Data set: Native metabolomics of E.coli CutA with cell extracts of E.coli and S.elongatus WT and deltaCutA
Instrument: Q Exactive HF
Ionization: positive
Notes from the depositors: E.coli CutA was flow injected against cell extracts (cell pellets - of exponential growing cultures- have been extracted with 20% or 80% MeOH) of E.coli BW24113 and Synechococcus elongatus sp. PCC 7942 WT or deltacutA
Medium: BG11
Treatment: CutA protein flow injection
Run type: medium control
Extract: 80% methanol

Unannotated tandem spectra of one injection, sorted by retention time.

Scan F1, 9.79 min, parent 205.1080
Product m/z | Height
--- | ---
197.0670 | 20
171.0143 | 100
155.0193 | 27
153.0045 | 12

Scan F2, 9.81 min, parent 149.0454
Product m/z | Height
--- | ---
149.0451 | 36
122.0653 | 17
121.0290 | 53
99.0869 | 17
93.0372 | 49
91.0584 | 100
75.0269 | 26
73.0477 | 52

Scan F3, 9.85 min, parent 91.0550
Product m/z | Height
--- | ---
91.0547 | 100
89.0025 | 30
88.0051 | 30
80.0812 | 4
73.0475 | 5
65.0394 | 21
59.9310 | 9
57.9356 | 15
56.9656 | 5

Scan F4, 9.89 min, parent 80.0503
Product m/z | Height
--- | ---
80.0502 | 100
55.9623 | 5
53.9982 | 10
53.0031 | 64

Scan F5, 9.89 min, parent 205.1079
Product m/z | Height
--- | ---
197.0668 | 18
194.0304 | 3
171.0144 | 100
155.0195 | 23
153.0037 | 7

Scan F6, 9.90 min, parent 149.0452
Product m/z | Height
--- | ---
149.0453 | 40
121.0287 | 51
98.0866 | 16
93.0373 | 35
91.0581 | 100
75.0268 | 37
73.0476 | 47
57.9953 | 18

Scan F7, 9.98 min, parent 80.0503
Product m/z | Height
--- | ---
80.0502 | 100
53.9982 | 12
53.0030 | 56

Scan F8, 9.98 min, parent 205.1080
Product m/z | Height
--- | ---
197.0662 | 15
194.0302 | 3
171.0143 | 100
155.0195 | 21
153.0036 | 11

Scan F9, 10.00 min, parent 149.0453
Product m/z | Height
--- | ---
149.0449 | 69
121.0287 | 66
93.0371 | 59
91.0582 | 100
75.0271 | 35
73.0476 | 44

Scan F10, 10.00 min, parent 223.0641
Product m/z | Height
--- | ---
223.0633 | 38
220.9460 | 34
105.0340 | 100
91.0581 | 21
66.9677 | 7
55.0014 | 7

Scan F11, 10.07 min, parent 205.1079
Product m/z | Height
--- | ---
197.0664 | 14
171.0143 | 100
155.0193 | 19
153.0036 | 9

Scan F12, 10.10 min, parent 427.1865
Product m/z | Height
--- | ---
427.1867 | 100
371.1236 | 23
309.1211 | 19
262.7443 | 4
235.2924 | 4
227.9434 | 5
227.9200 | 5
221.0187 | 27
170.1396 | 4
159.0629 | 24
138.1445 | 3
118.1324 | 4

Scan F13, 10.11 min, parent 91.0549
Product m/z | Height
--- | ---
91.0547 | 100
89.0027 | 26
88.0047 | 41
82.0991 | 5
65.0392 | 15
59.9312 | 6
57.9355 | 12
56.9656 | 4

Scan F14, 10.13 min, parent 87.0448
Product m/z | Height
--- | ---
87.0448 | 100
84.0164 | 4
69.0706 | 81
69.0342 | 4
59.0499 | 16
56.9656 | 19
55.0551 | 7
53.0031 | 5

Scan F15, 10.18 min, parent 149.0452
Product m/z | Height
--- | ---
149.0453 | 43
121.0384 | 18
121.0289 | 100
93.0370 | 48
91.0584 | 80
79.0464 | 12
75.0269 | 29
73.0475 | 39
65.0394 | 22

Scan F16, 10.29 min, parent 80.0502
Product m/z | Height
--- | ---
80.0502 | 100
61.0087 | 5
53.9983 | 16
53.0030 | 67

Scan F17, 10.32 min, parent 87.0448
Product m/z | Height
--- | ---
87.0448 | 100
69.0707 | 84
59.0500 | 17
56.9657 | 11

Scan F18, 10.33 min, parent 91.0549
Product m/z | Height
--- | ---
91.0546 | 100
89.0026 | 38
88.0049 | 40
73.8914 | 4
73.0475 | 6
65.0395 | 19
59.9308 | 7
57.9357 | 17

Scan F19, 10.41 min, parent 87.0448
Product m/z | Height
--- | ---
87.0447 | 100
71.9030 | 4
69.0707 | 79
59.0499 | 14
58.0134 | 4
56.9656 | 23
55.0550 | 9

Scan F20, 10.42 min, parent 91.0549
Product m/z | Height
--- | ---
91.0547 | 100
89.0025 | 27
88.0050 | 36
65.0392 | 20
59.9309 | 9
57.9356 | 21

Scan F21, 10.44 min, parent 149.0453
Product m/z | Height
--- | ---
149.0453 | 42
121.0387 | 19
121.0291 | 46
93.0374 | 29
91.0581 | 100
75.0268 | 28
73.0475 | 34
65.0395 | 23

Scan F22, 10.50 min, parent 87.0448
Product m/z | Height
--- | ---
87.0447 | 100
70.0658 | 3
69.0707 | 80
60.9602 | 4
59.0499 | 14
56.9656 | 17
55.0550 | 9
53.0030 | 5

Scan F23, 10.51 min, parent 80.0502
Product m/z | Height
--- | ---
80.0502 | 100
66.5273 | 5
64.2019 | 5
62.4640 | 5
53.9983 | 11
53.0030 | 72

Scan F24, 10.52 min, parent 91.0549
Product m/z | Height
--- | ---
91.0546 | 100
89.0025 | 33
88.0050 | 51
79.1091 | 5
65.0393 | 23
59.9310 | 14
57.9356 | 18

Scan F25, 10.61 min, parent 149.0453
Product m/z | Height
--- | ---
149.0446 | 47
121.0286 | 71
93.0370 | 57
91.0580 | 100
75.0269 | 37
73.0475 | 47
65.0394 | 31
52.0772 | 18

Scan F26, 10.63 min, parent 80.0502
Product m/z | Height
--- | ---
80.0502 | 100
55.8931 | 5
53.9983 | 16
53.0030 | 65

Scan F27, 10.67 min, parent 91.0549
Product m/z | Height
--- | ---
91.0547 | 100
89.0026 | 33
88.0049 | 38
74.9383 | 5
70.9874 | 6
65.0394 | 25
59.9310 | 9
57.9356 | 22

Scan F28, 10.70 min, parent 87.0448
Product m/z | Height
--- | ---
87.0448 | 100
84.0155 | 6
69.0707 | 75
59.0499 | 14
56.9656 | 15
55.0551 | 7
53.0030 | 6

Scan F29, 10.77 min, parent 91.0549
Product m/z | Height
--- | ---
91.0547 | 100
89.0025 | 27
88.0049 | 37
65.0393 | 21
59.9310 | 11
57.9356 | 20
56.9654 | 6

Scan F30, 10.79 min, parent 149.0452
Product m/z | Height
--- | ---
149.0448 | 48
121.0287 | 49
107.0857 | 17
98.0494 | 17
93.0372 | 33
91.0581 | 100
82.0522 | 15
75.0268 | 34
73.0473 | 40
56.0506 | 14

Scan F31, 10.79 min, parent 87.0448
Product m/z | Height
--- | ---
87.0447 | 100
69.0706 | 70
59.0499 | 15
55.0550 | 7
53.0029 | 4

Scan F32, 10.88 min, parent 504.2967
Product m/z | Height
--- | ---
359.6521 | 3
303.3331 | 4
218.7667 | 20
133.0650 | 14
105.9827 | 3
74.0972 | 100
57.0707 | 10

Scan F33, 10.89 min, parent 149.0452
Product m/z | Height
--- | ---
149.0454 | 63
121.0291 | 54
106.0378 | 17
93.0371 | 28
91.0579 | 100
75.0268 | 32
73.0476 | 67

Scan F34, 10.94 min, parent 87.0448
Product m/z | Height
--- | ---
87.0448 | 100
69.0707 | 63
59.0499 | 15
56.9654 | 10
55.0551 | 4
53.0029 | 4

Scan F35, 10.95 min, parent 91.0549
Product m/z | Height
--- | ---
91.0547 | 100
89.0027 | 21
88.0050 | 28
65.0394 | 24
59.9312 | 6
57.9357 | 11

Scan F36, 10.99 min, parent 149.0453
Product m/z | Height
--- | ---
149.0452 | 53
134.8445 | 12
130.8291 | 14
125.8802 | 14
121.0287 | 43
113.1359 | 13
93.0370 | 31
91.0581 | 100
79.0547 | 16
75.0269 | 29
73.0475 | 37
65.0393 | 21

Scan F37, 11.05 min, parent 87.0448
Product m/z | Height
--- | ---
87.0448 | 100
84.0155 | 8
69.0706 | 79
65.0114 | 4
59.0500 | 10
56.9657 | 14
53.0029 | 5

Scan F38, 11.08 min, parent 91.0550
Product m/z | Height
--- | ---
91.0548 | 100
89.0029 | 13
88.0049 | 26
65.0393 | 22
59.9311 | 5
57.9356 | 9

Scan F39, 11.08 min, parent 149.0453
Product m/z | Height
--- | ---
149.0454 | 39
121.0386 | 26
121.0288 | 72
93.0374 | 38
91.0580 | 100
75.0268 | 14
73.0475 | 45
65.0394 | 16

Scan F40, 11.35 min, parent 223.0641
Product m/z | Height
--- | ---
223.0639 | 12
208.1034 | 5
205.1013 | 9
186.9114 | 6
169.0470 | 5
145.0652 | 100
117.0701 | 16
105.0340 | 17
91.0583 | 7
83.8859 | 6
68.8866 | 5

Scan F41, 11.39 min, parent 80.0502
Product m/z | Height
--- | ---
80.0502 | 100
76.2991 | 5
74.2197 | 5
60.5696 | 5
60.4105 | 5
53.9982 | 14
53.0030 | 70

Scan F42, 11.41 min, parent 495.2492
Product m/z | Height
--- | ---
495.2492 | 100
409.1741 | 15
302.0737 | 4
257.7325 | 5
220.8433 | 13
174.8954 | 4
57.0757 | 4
55.0264 | 4
50.0707 | 3

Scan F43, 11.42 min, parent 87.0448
Product m/z | Height
--- | ---
87.0447 | 100
69.0706 | 68
59.0498 | 13
56.9655 | 12
55.0547 | 5

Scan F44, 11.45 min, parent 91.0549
Product m/z | Height
--- | ---
91.0548 | 100
89.0027 | 25
88.0049 | 42
65.0393 | 29
59.9311 | 9
57.9357 | 17

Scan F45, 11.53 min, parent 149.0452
Product m/z | Height
--- | ---
149.0447 | 50
121.0289 | 100
93.0372 | 31
91.0583 | 99
75.0269 | 23
73.0476 | 50
65.0390 | 25

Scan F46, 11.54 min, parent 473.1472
Product m/z | Height
--- | ---
473.1475 | 100
417.0831 | 13
409.1760 | 27
326.9359 | 4
266.9789 | 5
205.0239 | 8
171.1693 | 4
144.9696 | 3
100.9695 | 3
87.0562 | 3

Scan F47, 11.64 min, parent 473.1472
Product m/z | Height
--- | ---
473.1473 | 100
458.1884 | 1
439.7225 | 1
433.0578 | 1
417.0846 | 16
409.2383 | 2
409.1759 | 33
309.1219 | 2
266.9810 | 4
253.0609 | 1
224.0245 | 3
205.0242 | 9
93.9771 | 1
83.0499 | 1
78.9114 | 1
71.8868 | 1

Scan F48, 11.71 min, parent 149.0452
Product m/z | Height
--- | ---
149.0447 | 50
121.0377 | 15
121.0291 | 70
93.0704 | 21
93.0370 | 31
91.0582 | 100
73.0475 | 31
65.0394 | 19

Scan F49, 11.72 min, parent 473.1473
Product m/z | Height
--- | ---
473.1475 | 100
417.0836 | 19
409.1743 | 36
266.9813 | 7
219.9264 | 4
205.0244 | 10
74.0968 | 5

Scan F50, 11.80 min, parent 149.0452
Product m/z | Height
--- | ---
149.0452 | 52
121.0383 | 14
121.0290 | 61
93.0373 | 39
91.0580 | 100
81.8898 | 15
75.0269 | 27
73.0476 | 47
65.0394 | 17

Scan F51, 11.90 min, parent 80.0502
Product m/z | Height
--- | ---
80.0502 | 100
73.4069 | 5
53.9982 | 14
53.0030 | 72

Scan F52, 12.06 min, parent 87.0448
Product m/z | Height
--- | ---
87.0447 | 100
83.8733 | 4
79.8949 | 4
69.0706 | 74
69.0344 | 5
59.0499 | 11
56.9655 | 8

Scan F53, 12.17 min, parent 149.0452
Product m/z | Height
--- | ---
149.0455 | 56
139.0832 | 17
121.0393 | 29
121.0288 | 69
93.0374 | 40
91.0579 | 100
73.0477 | 57
65.0395 | 19

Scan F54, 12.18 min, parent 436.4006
Product m/z | Height
--- | ---
379.1459 | 4
303.3062 | 4
272.0885 | 3
240.8672 | 4
218.7495 | 12
87.9542 | 3
74.0972 | 100
57.0706 | 9

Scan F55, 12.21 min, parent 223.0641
Product m/z | Height
--- | ---
223.0643 | 100
209.0127 | 50
108.8960 | 34
91.0578 | 93

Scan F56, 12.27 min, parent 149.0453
Product m/z | Height
--- | ---
149.0449 | 46
121.0288 | 55
100.0696 | 14
93.0703 | 20
93.0368 | 38
91.0581 | 100
75.0267 | 26
73.0474 | 55
65.0394 | 22
61.0716 | 14
56.0763 | 15

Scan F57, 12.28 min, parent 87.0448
Product m/z | Height
--- | ---
87.0448 | 100
69.0707 | 63
69.0343 | 5
59.0499 | 11
55.0550 | 9
53.0031 | 5

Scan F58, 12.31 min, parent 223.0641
Product m/z | Height
--- | ---
223.0643 | 95
209.9519 | 52
209.0090 | 46
91.0584 | 100
61.9399 | 48

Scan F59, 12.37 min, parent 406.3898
Product m/z | Height
--- | ---
251.6803 | 7
218.7345 | 37
218.7093 | 15
108.4753 | 8
74.0972 | 100
57.0707 | 12
52.1541 | 6

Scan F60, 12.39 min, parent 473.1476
Product m/z | Height
--- | ---
473.1478 | 100
409.1750 | 91
310.8673 | 5
303.3383 | 9

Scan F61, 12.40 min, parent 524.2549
Product m/z | Height
--- | ---
513.7783 | 6
451.1651 | 23
433.1546 | 9
411.0372 | 7
395.1011 | 18
387.1927 | 10
377.0888 | 7
331.1301 | 31
313.0441 | 5
223.8049 | 11
223.7837 | 6
207.0699 | 5
175.0153 | 10
165.0312 | 11
117.0098 | 9
113.9171 | 6
113.0557 | 5
74.0972 | 100
66.0869 | 5
57.0706 | 9

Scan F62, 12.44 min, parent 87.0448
Product m/z | Height
--- | ---
87.0447 | 100
69.0707 | 65
59.0500 | 13
56.9658 | 14
55.0552 | 5

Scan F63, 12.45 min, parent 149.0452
Product m/z | Height
--- | ---
149.0448 | 51
121.0383 | 18
121.0288 | 100
109.0687 | 18
93.0370 | 52
91.0583 | 79
75.0267 | 27
73.0475 | 33
